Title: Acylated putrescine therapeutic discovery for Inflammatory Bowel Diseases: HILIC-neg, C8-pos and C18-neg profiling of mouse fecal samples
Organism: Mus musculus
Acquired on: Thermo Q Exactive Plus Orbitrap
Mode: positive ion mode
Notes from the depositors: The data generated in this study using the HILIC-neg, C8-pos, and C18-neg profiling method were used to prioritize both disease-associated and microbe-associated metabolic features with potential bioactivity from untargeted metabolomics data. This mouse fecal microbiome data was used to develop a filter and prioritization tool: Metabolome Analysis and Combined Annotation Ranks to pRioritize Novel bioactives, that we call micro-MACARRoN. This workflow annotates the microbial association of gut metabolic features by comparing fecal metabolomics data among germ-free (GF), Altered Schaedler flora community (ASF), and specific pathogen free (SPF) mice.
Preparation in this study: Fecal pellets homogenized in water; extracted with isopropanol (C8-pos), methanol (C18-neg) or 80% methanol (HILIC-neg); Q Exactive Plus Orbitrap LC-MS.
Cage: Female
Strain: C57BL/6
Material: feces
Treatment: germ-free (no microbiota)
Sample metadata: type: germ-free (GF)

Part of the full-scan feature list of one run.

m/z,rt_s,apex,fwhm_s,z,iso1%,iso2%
388.323,311,3.6e6,4,-,-,-
727.601,311,2.1e6,4,1,60,9
374.307,312,8.1e6,5,1,22,-
373.311,312,2.0e6,5,-,-,-
381.300,312,1.8e6,3,1,28,-
429.253,312,1.4e6,3,1,20,-
687.578,313,1.7e7,8,-,-,-
326.306,313,1.8e6,5,-,-,-
353.266,313,3.9e8,7,1,22,2
683.544,313,1.6e8,6,1,41,10
686.574,313,4.1e7,8,-,-,-
691.529,313,3.2e7,5,1,42,9
438.298,313,1.4e7,4,1,19,-
685.578,313,1.0e7,8,-,-,-
690.533,313,8.8e6,5,-,-,-
713.511,313,6.6e6,6,1,47,-
745.514,313,5.8e6,7,1,38,15
654.332,313,2.8e6,4,-,-,-
332.307,313,2.3e6,5,-,-,-
707.504,313,1.6e6,2,-,-,-
759.529,313,1.6e6,3,1,48,-
651.536,313,1.5e6,5,1,37,-
221.226,314,1.1e7,5,1,18,-
369.240,314,6.1e6,9,-,-,-
688.580,314,3.7e6,8,-,-,-
272.266,314,1.9e6,6,-,-,-
762.504,314,1.3e6,4,-,-,-
332.267,314,3.5e6,5,-,-,-
680.535,314,6.1e6,3,2,102,-
331.284,315,2.2e9,5,1,21,2
348.311,315,5.5e8,5,1,21,3
239.237,315,8.2e7,5,1,18,1
257.248,315,3.7e7,5,1,19,-
271.263,315,1.0e7,5,-,-,-
526.315,315,5.7e6,4,1,34,-
313.274,315,1.3e9,5,1,20,2
515.397,315,1.1e7,3,2,60,-
353.284,315,1.8e6,7,-,-,-
681.538,316,2.1e6,3,-,-,-
429.373,316,1.7e6,5,-,-,-
415.237,317,2.7e6,9,1,28,-
711.594,319,3.5e6,3,-,-,-
712.590,319,1.4e7,3,1,44,12
357.300,320,2.2e8,4,1,25,3
339.289,320,8.2e7,4,1,24,3
265.253,320,3.4e7,4,1,19,2
374.327,320,2.9e7,4,1,24,3
709.560,320,1.8e7,4,1,44,11
247.242,320,5.8e6,4,1,18,-
738.606,320,4.8e6,3,1,45,14
735.576,320,4.2e6,3,1,48,-
388.342,320,4.2e6,3,1,26,-
283.263,320,3.6e6,4,1,21,-
506.361,321,1.5e6,4,1,33,-
395.256,321,1.4e6,6,-,-,-
414.338,321,1.9e6,4,1,29,-
346.274,321,1.7e7,4,1,23,3
400.323,321,3.5e6,4,1,25,-
717.545,322,1.2e7,5,1,41,10
743.561,322,6.2e6,4,1,45,-
464.314,322,5.0e6,4,1,28,-
753.617,322,1.8e6,4,1,49,-
379.282,322,7.4e7,6,1,24,3
716.549,322,3.3e6,6,-,-,-
351.230,322,2.1e6,4,1,29,14
322.274,323,2.0e7,3,1,21,2
298.274,323,1.1e7,4,-,-,-
327.230,323,6.6e6,3,1,23,-
405.278,323,3.2e6,3,1,25,-
349.212,323,1.6e6,3,1,20,-
393.278,323,1.4e6,3,1,27,-
599.435,324,6.0e6,3,1,40,9
319.195,324,3.1e6,6,1,21,-
299.278,324,2.3e6,4,1,12,-
450.298,324,2.3e6,3,1,29,-
303.230,324,4.9e6,3,1,19,2
621.417,324,2.8e6,4,-,-,-
605.452,324,1.9e6,3,1,43,-
428.316,325,6.1e6,3,1,33,5
325.211,325,6.0e6,4,1,20,-
363.253,325,1.1e7,6,-,-,-
524.372,326,1.1e8,4,1,28,5
546.354,326,1.6e7,5,1,30,6
364.256,326,2.6e6,7,-,-,-
482.325,327,1.7e7,4,1,25,5
504.306,327,1.6e6,5,1,32,-
408.309,332,4.9e6,4,1,24,4
417.369,332,1.4e6,5,1,26,5
367.282,333,2.3e7,4,1,21,3
345.300,333,1.1e7,5,1,23,3
327.290,333,4.5e6,5,1,22,2
362.327,333,4.4e6,5,1,22,-
550.387,335,2.4e6,4,1,35,-
301.212,336,2.8e6,4,-,-,-
355.216,337,1.4e6,5,1,20,-
551.435,337,3.7e6,3,1,35,-
295.195,337,1.8e6,5,1,19,-
573.417,337,1.5e6,4,-,-,-
256.264,337,2.9e6,33,-,-,-
324.290,337,2.7e6,3,1,22,-
329.245,337,2.2e6,3,1,21,-
363.182,337,1.7e6,5,-,-,-
226.180,339,2.1e6,28,1,15,-
242.212,340,2.2e6,5,1,16,-
228.196,340,8.6e6,5,1,14,1
337.271,340,3.7e6,4,1,19,3
377.268,340,1.4e6,10,-,-,-
236.072,340,8.4e6,21,1,11,5
244.191,340,2.5e6,5,1,14,-
317.305,340,1.4e6,4,1,21,-
408.309,340,4.2e6,5,1,25,4
339.287,340,3.0e6,4,1,23,3
417.369,341,1.7e6,4,1,29,-
284.295,342,6.2e7,5,1,19,2
306.277,342,8.6e6,5,1,20,-
497.378,342,2.2e6,5,1,31,4
567.583,342,1.9e6,3,1,40,8
338.342,342,1.9e6,11,1,25,3
519.360,342,1.9e6,4,1,32,4
315.337,342,1.7e6,5,1,21,-
384.347,342,1.5e6,6,1,24,-
594.381,345,2.3e6,3,1,38,6
538.387,346,1.8e6,4,1,29,6
327.227,347,5.7e6,2,1,19,2
603.466,347,3.7e6,3,1,40,9
321.210,347,2.2e6,4,1,22,-
625.448,347,2.2e6,3,1,40,8
430.332,348,2.0e6,3,-,-,-
407.294,348,3.5e6,2,1,23,3
679.519,349,1.3e6,2,1,47,14
747.592,349,1.9e7,7,1,46,13
402.338,349,1.0e7,10,1,25,-
746.595,349,4.7e6,6,-,-,-
783.664,349,3.1e6,2,1,40,13
466.329,349,9.3e6,4,1,31,-
401.343,349,2.9e6,9,-,-,-
1037.827,350,1.4e6,4,1,65,-
310.310,351,6.6e6,6,-,-,-
468.345,351,1.4e6,4,-,-,-
311.314,352,1.5e6,6,-,-,-
359.316,352,1.6e9,5,1,22,3
376.342,352,7.2e8,5,1,23,3
341.305,352,6.5e8,5,1,22,3
381.297,352,3.4e8,8,1,23,-
739.606,352,1.4e8,6,1,44,10
267.268,352,5.3e7,6,1,20,2
742.638,352,3.8e7,7,1,50,11
285.279,352,1.6e7,5,1,18,-
249.258,352,9.4e6,5,1,21,-
397.272,352,9.2e6,7,1,24,-
741.641,352,8.6e6,6,-,-,-
736.598,352,5.0e6,2,2,90,-
557.444,352,5.0e6,3,2,63,-
801.576,352,4.4e6,5,1,39,12
768.578,352,1.5e6,4,-,-,-
299.295,352,5.5e6,5,1,17,-
707.600,352,1.4e6,5,1,50,-
383.304,353,9.1e6,8,1,11,-
769.574,353,3.9e6,4,1,54,21
390.358,355,1.1e7,10,-,-,-
443.269,355,2.5e6,6,1,29,-
391.361,356,2.8e6,10,1,16,-
416.354,356,4.0e6,7,1,26,-
460.415,358,3.6e6,4,1,33,7
594.381,360,2.7e6,7,1,39,7
391.285,363,1.7e7,4,1,26,4
413.267,363,5.2e6,4,1,27,4
422.327,363,1.7e6,4,1,27,5
336.326,364,4.3e6,5,1,23,3
358.308,364,1.7e6,4,-,-,-
369.352,367,5.9e6,5,1,29,4
371.316,368,2.6e6,4,1,26,3
395.314,372,1.5e6,4,1,23,4
463.319,372,1.5e6,4,1,31,5
353.267,377,4.7e6,28,1,22,-
309.279,377,3.2e6,4,1,23,3
326.306,377,2.9e6,3,1,23,2
329.243,377,1.6e6,3,1,20,-
427.358,379,2.8e6,4,1,35,-
449.339,379,1.6e6,4,1,34,-
365.303,380,3.6e6,4,1,22,-
345.337,381,4.6e6,4,1,22,3
362.363,381,2.1e6,4,1,23,4
367.319,381,1.2e7,4,1,23,3
312.326,383,4.2e6,5,1,20,2
597.413,386,5.9e6,5,1,39,9
592.458,387,2.1e6,5,1,41,-
451.355,387,1.8e6,4,1,32,-
429.373,388,5.0e6,5,1,33,5
494.361,388,1.4e6,4,-,-,-
551.425,389,3.0e6,6,1,39,6
376.298,389,2.6e6,5,1,23,7
369.384,390,1.5e7,5,1,25,-
701.620,390,1.0e7,4,1,49,12
697.659,390,9.5e6,3,1,49,12
321.315,390,2.4e6,5,-,-,-
338.342,390,2.6e8,5,1,23,3
360.324,390,4.7e7,5,1,25,3
675.677,390,2.5e7,3,1,47,12
573.407,390,1.5e6,5,1,35,-
681.651,392,1.9e6,3,1,52,-
746.664,392,4.3e6,4,1,58,16
622.445,393,6.1e7,4,1,36,8
409.329,393,2.9e7,4,1,24,-
387.347,393,1.9e7,4,1,25,4
404.374,393,1.3e7,4,1,26,4
369.336,393,5.7e6,4,1,25,3
488.447,393,5.6e6,4,1,36,7
644.427,393,2.9e6,4,1,37,9
795.669,393,1.9e6,3,1,53,16
418.389,393,1.5e6,4,1,27,-
431.389,393,1.3e6,4,1,40,-
425.303,393,1.5e6,4,1,24,-
585.413,395,9.6e6,5,1,39,9
580.458,395,4.5e6,5,1,41,9
383.368,395,3.6e6,5,1,31,-
323.295,396,1.4e6,4,1,24,-
597.413,398,4.0e6,4,1,40,-
592.458,398,1.6e6,4,1,39,-
420.320,398,2.2e6,11,-,-,-
419.316,399,7.5e6,11,-,-,-
441.298,399,3.3e6,9,1,28,5
512.505,402,2.4e6,4,1,37,7
587.429,406,1.5e6,4,1,40,9
599.429,408,2.6e7,6,1,38,8
594.474,408,1.5e7,5,-,-,-
397.383,408,1.1e7,5,-,-,-
812.511,408,1.7e6,6,1,55,18
568.428,408,1.4e6,10,-,-,-
595.477,410,5.6e6,5,1,21,-
398.387,410,3.7e6,5,-,-,-
615.403,410,1.6e6,6,-,-,-
551.426,414,1.9e6,5,1,46,8
601.445,420,6.9e6,4,1,38,8
596.490,421,2.1e6,4,-,-,-
395.350,422,7.5e6,4,-,-,-
390.395,422,1.9e6,4,1,25,4
439.394,422,1.7e6,5,1,34,6
479.387,422,1.5e6,5,1,36,7
373.368,422,2.4e6,4,1,26,3
396.354,422,1.9e6,4,1,11,-
340.358,423,7.3e6,4,1,24,3
362.340,424,1.4e6,5,1,24,-
516.478,427,1.6e6,4,1,37,7
421.366,428,2.0e6,5,1,29,4
366.374,429,4.8e6,4,1,26,4
388.355,429,1.6e6,4,1,28,-
385.347,432,6.3e6,4,1,29,4
432.406,432,2.0e6,3,-,-,-
437.361,432,5.8e6,4,1,28,-
415.379,432,1.9e6,4,-,-,-
540.536,432,2.2e6,6,1,38,7
429.373,436,4.7e6,4,1,31,5
469.366,436,2.9e6,4,1,33,5
411.363,440,7.5e6,5,1,32,5
433.345,440,2.0e6,4,1,33,-
604.457,443,1.4e6,10,3,105,-
663.484,444,1.4e6,4,1,44,12
369.352,445,1.5e6,3,1,35,-
399.363,447,2.0e7,4,1,30,5
421.345,447,3.1e6,4,1,30,4
531.409,448,2.6e6,5,1,37,6
551.426,451,1.5e6,5,1,43,7
451.376,451,1.3e6,4,1,27,-
623.804,452,1.7e6,10,3,118,-
411.363,452,1.5e7,4,1,32,5
433.345,452,2.3e6,5,1,31,4
569.435,454,1.4e6,4,1,37,7
658.161,460,1.4e6,10,-,-,-
740.522,460,1.7e6,4,1,45,13
756.560,461,5.5e6,4,1,44,12
734.578,461,5.3e6,5,1,45,12
643.486,462,2.1e6,10,-,-,-
568.567,462,4.5e6,4,1,37,9
643.151,462,1.8e6,10,-,-,-
368.389,462,1.5e6,4,1,15,-
416.365,463,2.1e6,4,1,41,10
413.378,464,5.4e7,4,1,31,5
435.360,464,8.1e6,4,1,34,5
449.397,466,1.4e6,4,1,31,-
677.509,469,1.3e6,10,-,-,-
465.392,470,4.8e6,4,1,33,4
460.437,470,2.3e6,5,1,29,5
443.410,470,1.8e6,5,-,-,-
662.499,470,1.8e6,10,3,116,-
716.523,473,2.6e6,4,1,40,10
721.586,475,1.8e6,4,1,44,13
397.383,475,1.2e7,3,1,32,5
431.387,475,5.2e6,4,1,27,-
576.499,475,2.9e6,10,1,40,-
430.381,475,9.3e6,4,-,-,-
711.531,475,1.4e6,9,-,-,-
445.368,476,1.6e6,5,1,33,-
580.531,476,8.9e6,3,1,40,8
716.568,476,5.9e6,3,1,46,-
429.373,476,5.7e6,5,-,-,-
602.513,476,1.8e6,4,1,42,-
698.557,476,1.6e6,3,1,47,13
738.549,476,3.1e6,4,1,45,-
696.856,476,1.4e6,8,-,-,-
681.846,479,1.9e6,10,3,121,-
719.571,479,1.8e6,3,1,40,-
236.072,480,1.1e7,135,1,11,-
730.541,481,2.2e6,6,1,43,9
685.625,481,3.9e6,4,1,52,14
780.554,482,2.0e6,4,1,48,13
578.513,485,1.5e6,5,1,39,7
556.531,486,2.1e6,5,1,35,7
701.194,486,1.9e6,9,-,-,-
444.421,486,1.9e6,5,1,32,6
701.528,487,1.9e6,10,3,72,-
958.648,487,1.5e6,4,1,58,20
740.566,487,1.7e6,4,1,44,13
963.603,487,1.5e6,4,1,54,21
718.584,488,1.6e6,4,1,46,10
596.599,490,1.2e7,4,1,43,9
575.504,490,1.6e6,4,1,39,-
852.561,490,1.7e6,4,1,48,14
706.539,492,3.2e6,4,1,44,10
756.555,493,3.3e6,6,1,48,-
584.502,493,6.2e6,4,1,41,8
562.520,493,4.2e6,3,1,41,8
544.510,493,1.5e6,3,1,39,8
720.541,494,1.5e6,9,3,120,-
703.576,494,1.7e7,4,1,45,11
725.557,494,1.9e6,4,1,43,11
780.555,495,2.1e6,5,1,51,-
744.555,496,1.8e6,4,1,46,12
550.629,497,4.3e6,5,1,42,8
939.603,498,1.6e6,4,1,53,15
782.570,500,2.9e7,4,1,50,14
804.552,500,2.3e6,4,1,53,-
806.570,502,3.1e6,5,1,50,15
732.555,502,6.1e6,5,1,46,11
560.502,502,7.3e6,4,1,38,7
538.520,502,5.6e6,4,1,37,8
520.509,502,2.4e6,4,1,38,7
586.518,502,2.0e6,4,1,46,10
564.536,502,1.9e6,3,1,41,8
562.521,505,1.4e6,4,1,44,-
705.591,505,3.4e6,4,1,45,12
490.426,507,1.8e8,4,1,34,6
473.399,507,5.1e7,4,1,34,6
504.442,507,2.2e7,4,1,35,6
531.453,507,6.2e6,4,1,38,8
511.355,507,2.5e6,4,1,36,7
962.818,507,2.5e6,3,1,69,24
720.555,507,1.9e6,4,1,37,11
495.381,507,9.8e6,4,1,36,6
806.570,509,3.9e6,4,1,53,-
780.552,511,1.4e7,3,1,45,-
848.540,511,2.0e6,4,1,49,13
758.570,511,1.4e8,4,1,47,12
562.518,511,2.0e6,4,1,39,-
716.523,511,1.9e6,3,1,40,14
540.536,511,2.5e6,3,1,37,8
782.570,512,5.2e7,3,1,49,14
804.552,512,5.3e6,3,1,48,-
586.518,513,1.6e6,4,1,43,10
632.526,514,7.9e6,4,1,43,10
587.465,514,1.7e6,4,1,39,-
637.481,515,1.1e7,4,1,42,-
624.630,515,8.2e6,3,1,43,10
746.571,516,1.6e6,4,1,44,15
784.586,520,4.6e7,5,1,48,13
806.568,520,4.3e6,4,1,48,-
561.488,520,1.7e6,3,1,43,-
742.539,520,1.4e6,4,1,57,14
756.552,520,1.7e6,4,1,48,-
734.570,521,2.2e7,4,1,44,11
808.586,521,5.5e6,5,1,51,-
812.625,521,1.4e6,3,1,45,19
904.592,523,1.6e6,5,1,57,16
613.481,525,5.7e6,5,1,41,8
608.526,525,3.5e6,6,1,40,9
772.586,525,3.1e6,4,1,51,12
782.567,529,7.3e6,4,1,48,-
742.575,529,6.2e6,4,1,47,-
760.586,530,6.9e7,5,1,45,12
766.575,530,1.0e7,4,1,46,-
724.528,530,7.2e6,3,1,44,13
744.590,530,2.7e6,4,1,48,13
663.496,530,1.7e6,4,1,46,16
810.601,531,2.9e6,6,1,54,16
768.584,531,2.7e6,4,1,46,11
658.541,531,2.0e6,3,1,45,11
639.496,531,5.0e7,5,1,44,10
655.470,531,3.9e6,5,1,46,14
634.541,532,8.2e7,3,1,43,10
648.556,532,9.4e6,4,1,46,11
617.514,532,2.7e6,4,1,44,10
337.273,532,1.9e6,3,1,23,-
579.441,534,2.1e6,5,-,-,-
584.525,534,1.7e6,4,1,37,7
589.481,535,1.6e6,4,1,41,-
610.185,536,2.6e6,4,1,53,36
834.601,536,1.7e6,4,-,-,-
397.383,536,1.6e6,5,1,33,-
792.590,537,1.4e6,4,1,54,-
750.544,537,3.1e6,4,1,48,17
